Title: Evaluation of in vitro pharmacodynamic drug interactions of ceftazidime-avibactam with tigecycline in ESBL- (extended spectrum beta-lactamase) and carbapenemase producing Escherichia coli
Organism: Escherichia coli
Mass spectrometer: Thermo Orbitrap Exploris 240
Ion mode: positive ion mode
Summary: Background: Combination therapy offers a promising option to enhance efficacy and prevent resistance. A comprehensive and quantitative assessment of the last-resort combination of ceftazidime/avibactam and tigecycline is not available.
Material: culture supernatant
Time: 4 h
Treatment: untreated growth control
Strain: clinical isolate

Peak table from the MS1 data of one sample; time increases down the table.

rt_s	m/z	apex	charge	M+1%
399	356.1577	5.0e5	-	-
400	118.0887	3.1e6	-	-
400	118.0834	2.9e6	-	-
400	380.1787	9.9e5	-	-
400	73.0776	9.4e5	-	-
400	245.1493	9.2e5	-	-
400	313.1324	9.1e5	-	-
400	396.1526	6.2e5	-	-
400	445.2650	5.4e5	-	-
400	80.0493	5.0e5	-	-
401	76.0940	2.6e6	-	-
401	156.0765	1.5e6	-	-
401	317.1895	9.8e5	-	-
401	405.2239	5.7e5	-	-
402	318.2018	3.9e6	-	-
402	300.2026	3.8e6	1	15
402	123.1028	3.6e6	-	-
402	429.2703	1.5e6	1	24
402	383.2396	9.9e5	-	-
402	475.2215	8.7e5	-	-
402	245.1241	7.0e5	-	-
403	553.3335	1.9e6	1	32
403	312.1662	9.7e5	-	-
403	600.3340	8.8e5	1	36
403	683.3706	8.1e5	1	39
403	333.3340	6.4e5	-	-
403	382.1007	5.0e5	-	-
404	198.1234	4.2e6	1	13
404	344.1448	4.1e6	1	16
404	459.2078	2.5e6	1	23
404	178.0860	1.3e6	-	-
404	366.1266	1.1e6	-	-
404	447.2445	6.3e5	-	-
404	484.2869	2.4e6	1	31
404	305.1127	1.5e6	-	-
404	181.0969	1.4e6	1	17
404	483.1688	7.3e5	-	-
405	116.0677	6.6e6	-	-
405	116.0530	2.9e6	-	-
406	316.1862	5.3e6	-	-
